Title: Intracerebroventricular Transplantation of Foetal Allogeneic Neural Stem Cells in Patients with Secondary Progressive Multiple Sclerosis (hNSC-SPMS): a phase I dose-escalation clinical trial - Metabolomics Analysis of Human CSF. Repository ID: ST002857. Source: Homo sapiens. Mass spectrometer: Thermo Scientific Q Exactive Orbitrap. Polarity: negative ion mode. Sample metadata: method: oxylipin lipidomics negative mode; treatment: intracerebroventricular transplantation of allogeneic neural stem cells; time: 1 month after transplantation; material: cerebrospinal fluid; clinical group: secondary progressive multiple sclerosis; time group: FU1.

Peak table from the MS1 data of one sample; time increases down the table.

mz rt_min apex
119.961 4.40 7.4e4
148.001 4.40 6.7e4
150.497 4.40 6.1e4
213.025 4.40 5.7e4
315.058 4.40 5.3e4
166.262 4.41 2.3e5
103.039 4.41 1.9e5
165.816 4.41 1.6e5
477.129 4.41 1.3e5
213.042 4.41 8.3e4
377.273 4.41 2.3e5
179.019 4.41 1.5e5
164.587 4.41 1.0e5
257.175 4.41 8.4e4
532.019 4.41 8.0e4
221.154 4.42 2.2e5
455.072 4.42 6.9e4
155.081 4.42 6.1e4
241.181 4.42 5.7e4
141.066 4.42 4.1e4
357.014 4.42 2.6e5
152.967 4.42 9.2e4
583.139 4.42 7.6e4
157.086 4.42 5.4e4
327.254 4.43 3.1e5
115.039 4.43 7.6e4
149.060 4.43 7.6e4
240.064 4.43 7.5e4
159.893 4.43 5.5e4
242.055 4.43 4.1e4
411.158 4.43 4.0e4
185.081 4.43 3.2e4
250.145 4.43 1.0e5
167.081 4.43 3.3e4
134.035 4.43 2.8e4
498.093 4.43 2.5e4
635.037 4.44 1.5e5
154.086 4.44 5.7e4
128.034 4.44 4.8e4
499.090 4.44 4.3e4
121.039 4.44 3.3e4
645.066 4.44 2.5e5
583.433 4.44 1.5e5
523.062 4.44 1.0e5
271.228 4.44 6.1e4
137.071 4.44 5.4e4
146.922 4.44 4.2e4
409.272 4.44 4.0e4
658.157 4.44 3.1e4
157.097 4.44 3.1e4
162.019 4.45 3.6e4
659.027 4.45 4.7e4
173.081 4.45 4.4e4
507.104 4.46 5.7e4
539.094 4.47 2.5e5
361.081 4.47 1.4e5
363.042 4.47 1.2e5
417.071 4.47 1.2e5
348.010 4.47 9.5e4
469.043 4.47 6.9e4
266.962 4.47 6.8e4
508.141 4.47 6.8e4
388.865 4.47 6.4e4
530.004 4.47 5.5e4
102.779 4.47 5.5e4
653.087 4.47 5.0e4
597.081 4.47 4.7e4
201.113 4.47 3.1e4
104.952 4.47 2.8e4
388.271 4.47 3.1e5
208.975 4.47 2.8e5
452.072 4.47 2.6e5
226.986 4.47 2.6e5
350.970 4.47 2.4e5
477.093 4.47 2.2e5
301.006 4.47 2.1e5
689.111 4.47 2.1e5
346.031 4.47 2.1e5
465.055 4.47 2.0e5
761.150 4.47 1.9e5
503.069 4.47 1.9e5
491.999 4.47 1.9e5
488.108 4.47 1.3e5
491.089 4.47 1.2e5
165.261 4.47 1.2e5
717.106 4.47 1.0e5
284.992 4.47 9.9e4
287.044 4.47 9.0e4
718.105 4.47 8.7e4
569.067 4.47 8.5e4
667.047 4.47 8.5e4
525.039 4.47 7.6e4
405.088 4.47 6.5e4
599.359 4.47 6.1e4
668.047 4.47 6.0e4
519.140 4.47 5.7e4
641.107 4.47 5.6e4
149.071 4.47 5.1e4
505.125 4.47 5.0e4
227.986 4.47 4.7e4
201.037 4.47 3.5e4
347.011 4.48 2.9e5
388.283 4.48 2.8e5
701.252 4.48 2.5e5
274.971 4.48 2.1e5
465.092 4.48 2.1e5
305.964 4.48 2.0e5
527.020 4.48 1.5e5
180.972 4.48 1.4e5
492.997 4.48 1.4e5
434.142 4.48 1.3e5
306.961 4.48 1.3e5
347.028 4.48 1.2e5
283.994 4.48 1.1e5
501.051 4.48 1.0e5
302.985 4.48 1.0e5
487.054 4.48 1.0e5
473.029 4.48 8.8e4
389.280 4.48 8.5e4
505.051 4.48 8.2e4
443.012 4.48 8.0e4
164.820 4.48 7.9e4
145.049 4.48 7.8e4
493.998 4.48 7.5e4
489.109 4.48 7.1e4
474.094 4.48 7.1e4
534.965 4.48 7.0e4
503.048 4.48 5.3e4
118.926 4.48 4.2e4
145.086 4.48 3.9e4
131.034 4.48 3.5e4
117.018 4.48 2.6e4
279.164 4.48 2.5e5
379.156 4.48 1.7e5
103.039 4.48 1.6e5
507.139 4.48 1.5e5
634.015 4.48 8.8e4
240.064 4.48 8.4e4
483.059 4.48 7.8e4
244.997 4.48 6.9e4
615.354 4.48 6.4e4
101.932 4.48 5.8e4
491.107 4.48 5.7e4
128.958 4.48 5.5e4
114.933 4.48 3.8e4
433.013 4.49 9.7e4
421.031 4.49 8.9e4
102.955 4.49 6.7e4
203.059 4.49 4.8e4
523.061 4.49 1.9e5
354.204 4.49 4.8e4
658.158 4.49 4.3e4
241.181 4.49 3.8e4
118.961 4.49 2.8e4
171.019 4.49 2.6e4
171.026 4.50 7.4e4
183.011 4.50 2.9e4
185.081 4.50 2.1e4
369.127 4.50 3.6e4
729.479 4.50 3.3e4
485.055 4.50 2.4e4
160.972 4.50 2.3e4
146.960 4.50 2.0e4
353.201 4.51 2.1e5
313.164 4.51 1.3e5
451.023 4.51 7.9e4
409.272 4.51 6.7e4
313.238 4.51 5.6e4
193.097 4.51 2.0e4
447.064 4.51 2.8e5
423.044 4.51 5.3e4
411.020 4.51 5.2e4
313.175 4.51 5.1e4
178.098 4.51 4.3e4
154.086 4.51 4.1e4
166.086 4.51 3.2e4
298.156 4.51 3.1e4
158.892 4.51 2.9e4
257.212 4.51 2.7e4
134.035 4.51 2.6e4
124.039 4.51 2.1e4
134.046 4.51 2.1e4
229.144 4.51 2.0e4
194.082 4.51 1.9e4
216.124 4.52 3.3e4
479.018 4.52 3.0e4
595.121 4.52 2.7e4
127.036 4.52 2.4e4
313.043 4.53 3.8e4
594.123 4.53 3.5e4
485.279 4.53 2.8e4
316.948 4.53 2.6e4
159.102 4.53 2.4e4
151.087 4.53 2.1e4
538.315 4.53 2.0e4
421.227 4.53 3.0e5
397.226 4.53 1.0e5
441.252 4.54 4.8e4
327.094 4.54 3.3e4
182.081 4.54 2.8e4
